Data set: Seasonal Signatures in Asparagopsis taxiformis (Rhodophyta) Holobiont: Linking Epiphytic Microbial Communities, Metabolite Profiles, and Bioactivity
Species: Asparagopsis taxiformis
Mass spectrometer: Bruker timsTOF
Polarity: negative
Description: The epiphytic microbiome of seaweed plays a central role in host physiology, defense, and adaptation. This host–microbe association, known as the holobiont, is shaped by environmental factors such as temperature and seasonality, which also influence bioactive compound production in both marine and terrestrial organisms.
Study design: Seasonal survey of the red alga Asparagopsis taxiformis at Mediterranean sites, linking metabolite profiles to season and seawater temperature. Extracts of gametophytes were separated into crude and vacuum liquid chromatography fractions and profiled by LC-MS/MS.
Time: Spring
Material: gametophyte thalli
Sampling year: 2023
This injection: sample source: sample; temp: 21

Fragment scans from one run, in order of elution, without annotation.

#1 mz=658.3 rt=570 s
peak_mz | rel_int (%)
657.4 | 100

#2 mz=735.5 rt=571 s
peak_mz | rel_int (%)
125.1 | 8
126.9 | 21
201.1 | 51
202.1 | 14
235.1 | 12
253.1 | 7
255.2 | 100
256.2 | 13
491.3 | 7
491.3 | 24
492.3 | 10
643.4 | 22

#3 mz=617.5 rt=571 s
peak_mz | rel_int (%)
126.9 | 41
363.2 | 100
531.4 | 68
532.4 | 30
601.4 | 37
602.5 | 33
617.5 | 28

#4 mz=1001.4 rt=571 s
peak_mz | rel_int (%)
126.9 | 17
873.5 | 9
1001.3 | 11
1001.4 | 100

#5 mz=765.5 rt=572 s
peak_mz | rel_int (%)
126.9 | 2
153.0 | 1
253.2 | 3
301.2 | 1
479.5 | 2
529.3 | 4
530.3 | 2
701.5 | 1
763.4 | 1
763.5 | 1
765.5 | 100

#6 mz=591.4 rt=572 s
peak_mz | rel_int (%)
126.9 | 6
161.1 | 5
241.2 | 37
242.2 | 5
257.2 | 20
349.2 | 35
350.2 | 4
351.2 | 4
533.4 | 9
591.4 | 100

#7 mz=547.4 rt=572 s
peak_mz | rel_int (%)
126.9 | 9
172.8 | 14
212.8 | 12
213.2 | 78
216.8 | 15
218.8 | 8
225.1 | 9
227.2 | 100
228.2 | 11
319.2 | 19
325.3 | 8
333.2 | 17
376.6 | 8
501.3 | 8
501.4 | 9
547.4 | 64

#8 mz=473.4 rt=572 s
peak_mz | rel_int (%)
473.4 | 100

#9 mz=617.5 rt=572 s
peak_mz | rel_int (%)
294.0 | 22
363.2 | 90
364.2 | 23
531.4 | 100
532.4 | 44
533.4 | 22
601.5 | 92
602.4 | 57
617.5 | 26

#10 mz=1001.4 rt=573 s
peak_mz | rel_int (%)
126.9 | 23
999.3 | 12
1001.4 | 100

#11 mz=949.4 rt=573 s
peak_mz | rel_int (%)
126.9 | 85
559.0 | 35
617.5 | 27
949.4 | 100

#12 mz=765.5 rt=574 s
peak_mz | rel_int (%)
765.5 | 100

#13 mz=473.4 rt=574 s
peak_mz | rel_int (%)
126.9 | 67
457.4 | 100
473.4 | 93

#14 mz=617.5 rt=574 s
peak_mz | rel_int (%)
126.9 | 15
363.2 | 73
531.4 | 79
532.4 | 16
532.4 | 23
601.4 | 100
602.5 | 48
617.5 | 22
617.5 | 37

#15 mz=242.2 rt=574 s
peak_mz | rel_int (%)
181.2 | 75
242.2 | 100

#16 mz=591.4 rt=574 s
peak_mz | rel_int (%)
161.1 | 31
241.2 | 34
257.2 | 16
349.2 | 56
533.4 | 18
591.4 | 100

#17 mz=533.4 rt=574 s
peak_mz | rel_int (%)
126.9 | 12
213.2 | 3
227.2 | 2
457.4 | 4
458.4 | 2
473.4 | 100
474.4 | 42
475.4 | 6
533.3 | 5

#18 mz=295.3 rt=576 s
peak_mz | rel_int (%)
222.2 | 5
295.3 | 100

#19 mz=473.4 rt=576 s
peak_mz | rel_int (%)
473.4 | 100

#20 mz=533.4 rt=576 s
peak_mz | rel_int (%)
126.9 | 10
213.2 | 5
402.7 | 2
473.4 | 100
474.4 | 35
474.4 | 2
475.4 | 5
533.3 | 3

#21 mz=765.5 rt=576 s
peak_mz | rel_int (%)
765.4 | 1
765.5 | 100
765.8 | 1
765.9 | 1
765.9 | 1
766.0 | 1
766.0 | 1

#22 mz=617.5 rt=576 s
peak_mz | rel_int (%)
363.2 | 100
363.2 | 9
364.2 | 14
531.4 | 47
532.4 | 15
533.4 | 15
601.5 | 51
602.4 | 30
614.8 | 9
617.5 | 11
617.5 | 28

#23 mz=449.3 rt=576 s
peak_mz | rel_int (%)
347.2 | 11
363.2 | 100
364.2 | 43
405.3 | 14
433.3 | 88
434.3 | 45

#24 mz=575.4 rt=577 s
peak_mz | rel_int (%)
126.9 | 5
227.2 | 11
239.2 | 19
240.2 | 9
241.2 | 43
321.2 | 5
333.2 | 76
334.2 | 21
367.2 | 7
509.3 | 7
573.4 | 12
575.4 | 100

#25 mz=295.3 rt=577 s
peak_mz | rel_int (%)
295.3 | 100

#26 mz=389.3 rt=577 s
peak_mz | rel_int (%)
329.3 | 100

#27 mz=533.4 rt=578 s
peak_mz | rel_int (%)
126.9 | 20
233.2 | 2
387.3 | 3
469.2 | 3
473.3 | 2
473.4 | 100
474.4 | 36
475.4 | 6
533.4 | 3

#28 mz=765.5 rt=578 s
peak_mz | rel_int (%)
225.0 | 1
765.4 | 1
765.5 | 100
765.9 | 1

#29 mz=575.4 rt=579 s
peak_mz | rel_int (%)
126.9 | 16
227.2 | 25
228.2 | 9
239.2 | 72
240.2 | 17
241.2 | 62
242.2 | 8
321.2 | 20
333.2 | 8
333.2 | 81
334.2 | 12
510.3 | 9
573.4 | 25
575.4 | 22
575.4 | 100

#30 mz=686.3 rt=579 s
peak_mz | rel_int (%)
476.3 | 23
641.6 | 100
642.6 | 43

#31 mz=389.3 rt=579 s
peak_mz | rel_int (%)
330.3 | 100

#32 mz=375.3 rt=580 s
peak_mz | rel_int (%)
281.3 | 100

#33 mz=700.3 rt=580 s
peak_mz | rel_int (%)
255.2 | 8
266.0 | 12
285.0 | 12
312.3 | 74
313.3 | 29
456.3 | 8
476.3 | 9
496.3 | 11
497.3 | 8
641.6 | 100
642.6 | 35

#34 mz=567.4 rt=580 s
peak_mz | rel_int (%)
189.1 | 52
211.2 | 42
309.2 | 46
363.2 | 82
438.3 | 41
529.5 | 46
567.4 | 100

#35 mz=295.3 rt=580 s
peak_mz | rel_int (%)
295.3 | 100

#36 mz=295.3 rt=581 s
peak_mz | rel_int (%)
221.2 | 2
295.1 | 3
295.3 | 100

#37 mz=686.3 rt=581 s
peak_mz | rel_int (%)
305.0 | 15
312.3 | 49
476.3 | 19
641.6 | 100
642.6 | 45

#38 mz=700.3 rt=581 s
peak_mz | rel_int (%)
312.3 | 100
313.3 | 12
456.3 | 8
457.3 | 6
476.3 | 12
496.3 | 9
516.3 | 9
641.6 | 87
642.6 | 26

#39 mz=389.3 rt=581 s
peak_mz | rel_int (%)
329.3 | 100

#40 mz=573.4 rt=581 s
peak_mz | rel_int (%)
239.2 | 100
240.2 | 15
241.2 | 37
333.2 | 46
365.2 | 26
509.3 | 34
573.4 | 100

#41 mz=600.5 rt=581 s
peak_mz | rel_int (%)
126.9 | 100
269.2 | 34
270.3 | 8
295.3 | 5
295.3 | 6
296.3 | 7
534.3 | 12
535.4 | 11
600.5 | 45

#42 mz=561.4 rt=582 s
peak_mz | rel_int (%)
126.9 | 6
213.2 | 13
225.2 | 5
227.2 | 100
228.2 | 18
241.2 | 59
242.2 | 13
319.2 | 8
333.2 | 9
334.2 | 12
561.4 | 7
561.4 | 89

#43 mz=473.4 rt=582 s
peak_mz | rel_int (%)
219.1 | 15
473.4 | 100

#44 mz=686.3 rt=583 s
peak_mz | rel_int (%)
126.9 | 27
134.9 | 27
174.0 | 20
305.0 | 22
312.3 | 57
497.3 | 27
516.3 | 31
641.6 | 100
642.6 | 43

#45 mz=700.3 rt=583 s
peak_mz | rel_int (%)
126.9 | 10
227.2 | 4
285.0 | 6
312.3 | 100
313.3 | 19
369.3 | 10
436.3 | 4
437.3 | 4
456.3 | 8
457.3 | 5
476.3 | 12
477.3 | 4
496.3 | 11
516.3 | 11
517.3 | 6
641.6 | 60
642.6 | 23
643.6 | 5

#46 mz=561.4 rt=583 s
peak_mz | rel_int (%)
126.9 | 20
174.7 | 7
213.2 | 6
227.2 | 88
228.2 | 10
241.2 | 58
242.2 | 8
255.2 | 11
319.2 | 9
333.2 | 19
334.2 | 6
561.4 | 100

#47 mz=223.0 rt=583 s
peak_mz | rel_int (%)
126.9 | 58
223.0 | 100

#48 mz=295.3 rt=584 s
peak_mz | rel_int (%)
294.3 | 4
295.3 | 100

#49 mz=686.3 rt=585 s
peak_mz | rel_int (%)
312.3 | 90
313.3 | 14
313.3 | 14
328.0 | 15
476.3 | 13
496.3 | 16
516.3 | 24
641.6 | 100
642.6 | 46

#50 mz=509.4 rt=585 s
peak_mz | rel_int (%)
126.9 | 69
509.3 | 100

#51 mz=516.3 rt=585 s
peak_mz | rel_int (%)
251.0 | 89
454.3 | 100

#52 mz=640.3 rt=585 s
peak_mz | rel_int (%)
126.9 | 100
312.3 | 63

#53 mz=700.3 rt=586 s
peak_mz | rel_int (%)
126.9 | 6
221.2 | 4
265.0 | 6
305.0 | 6
312.3 | 100
313.3 | 31
369.3 | 12
370.3 | 5
426.3 | 5
436.3 | 4
456.3 | 18
457.3 | 7
476.3 | 16
477.3 | 5
480.1 | 5
496.3 | 20
497.3 | 6
516.3 | 16
540.3 | 7
641.6 | 51
642.5 | 5
642.6 | 11

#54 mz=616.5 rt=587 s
peak_mz | rel_int (%)
126.9 | 17
208.5 | 10
283.3 | 23
284.3 | 9
363.2 | 34
531.4 | 35
532.4 | 26
601.5 | 58
602.5 | 27
616.5 | 100

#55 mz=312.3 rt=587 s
peak_mz | rel_int (%)
126.9 | 100

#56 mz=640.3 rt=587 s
peak_mz | rel_int (%)
144.0 | 59
161.1 | 100

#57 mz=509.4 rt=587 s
peak_mz | rel_int (%)
126.9 | 59
363.2 | 100
433.3 | 54
509.3 | 100

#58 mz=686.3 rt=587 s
peak_mz | rel_int (%)
312.3 | 100
313.3 | 19
395.2 | 15
456.3 | 17
456.3 | 15
476.3 | 14
496.3 | 15
517.3 | 14
549.6 | 18
641.6 | 77
642.6 | 37

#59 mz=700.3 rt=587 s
peak_mz | rel_int (%)
126.9 | 5
228.3 | 3
264.0 | 4
305.0 | 4
312.3 | 100
313.3 | 19
314.3 | 3
325.0 | 4
369.3 | 14
428.2 | 3
456.3 | 8
457.3 | 5
476.3 | 13
477.3 | 6
496.3 | 16
497.3 | 4
497.3 | 6
516.3 | 20
517.3 | 4
641.6 | 46
642.6 | 7

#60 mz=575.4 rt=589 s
peak_mz | rel_int (%)
126.9 | 7
199.7 | 4
241.2 | 94
242.2 | 11
321.2 | 4
333.2 | 33
334.2 | 5
575.4 | 100

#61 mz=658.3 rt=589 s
peak_mz | rel_int (%)
284.3 | 86
313.3 | 100

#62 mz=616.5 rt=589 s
peak_mz | rel_int (%)
126.9 | 31
227.2 | 10
362.8 | 12
363.2 | 82
364.2 | 12
531.4 | 43
532.4 | 15
601.5 | 45
602.5 | 23
614.5 | 11
616.5 | 100

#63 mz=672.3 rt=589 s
peak_mz | rel_int (%)
126.9 | 13
282.3 | 19
284.3 | 100
428.2 | 15
448.2 | 18
449.2 | 14
512.2 | 18
551.3 | 13
